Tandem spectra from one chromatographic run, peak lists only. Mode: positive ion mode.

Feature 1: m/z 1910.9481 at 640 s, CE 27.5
184.0740 999
599.5052 242
782.5695 235
723.5037 149
146.9821 112
577.5249 111
198.0903 50
1277.4396 48
760.5912 47
1092.6525 45

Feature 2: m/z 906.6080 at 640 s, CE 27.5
91.9519 999
425.0798 110
588.1367 109
120.8354 107
676.3716 96
129.8853 83

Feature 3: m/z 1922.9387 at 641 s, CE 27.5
599.5038 999
782.5683 924
723.4971 731
146.9823 650
577.5229 388
783.5739 300
184.0741 286
724.4996 259
600.5110 205
198.0887 119

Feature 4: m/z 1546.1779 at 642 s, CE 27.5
184.0740 999
125.0002 29
760.5853 28
786.6014 24

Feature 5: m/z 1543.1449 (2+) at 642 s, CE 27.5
782.5695 999
599.5026 794
783.5721 758
723.4960 667
600.5068 493
724.5000 423
577.5208 226
578.5250 142
1543.1594 40
760.5837 33

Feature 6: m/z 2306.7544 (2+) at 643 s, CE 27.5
760.5874 999
786.6023 506
782.5692 315
761.5895 277
783.5730 250
1546.1742 227
723.4962 209
1520.1617 157
784.5706 130
599.5001 130

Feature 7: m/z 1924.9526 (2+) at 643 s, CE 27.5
782.5698 999
723.4973 584
599.5019 502
783.5711 444
760.5880 361
724.4967 244
600.5070 201
808.5837 196
577.5239 143
761.5946 134

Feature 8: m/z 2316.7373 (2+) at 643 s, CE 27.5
782.5698 999
599.5027 477
723.4965 462
783.5730 444
724.5007 232
808.5887 213
600.5062 175
625.5182 117
577.5203 106
749.5101 103

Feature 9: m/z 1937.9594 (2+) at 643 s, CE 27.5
782.5689 999
599.5031 591
723.4974 536
808.5851 514
783.5716 504
760.5883 393
625.5178 260
600.5072 245
724.4968 241
749.5111 227

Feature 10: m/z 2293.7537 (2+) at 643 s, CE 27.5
760.5897 999
1520.1809 259
782.5712 242
761.5848 240
786.6081 200
1521.1564 173
723.4954 132
783.5798 118
1546.1901 117
724.4984 107

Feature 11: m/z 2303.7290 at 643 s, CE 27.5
599.5034 999
184.0739 822
782.5698 799
723.4968 659
783.5723 451
600.5047 388
724.4971 330
577.5203 280
578.5284 148
198.0900 143

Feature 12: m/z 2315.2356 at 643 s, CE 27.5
184.0738 999
599.5026 703
782.5706 630
723.4938 489
577.5224 244
198.0894 188
808.5873 161
625.5204 151
783.5723 119
600.5045 105

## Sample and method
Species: Mus musculus
MS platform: Thermo Q Exactive Orbitrap
Sample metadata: treatment: dimethyl fumarate; material: blood plasma; medium: linoleic acid-enriched diet; diet: LA; chromatography: Reversed phase; Thermo Acclaim C30 (150 x 2.1mm,3um); sample source: Plasma
Project: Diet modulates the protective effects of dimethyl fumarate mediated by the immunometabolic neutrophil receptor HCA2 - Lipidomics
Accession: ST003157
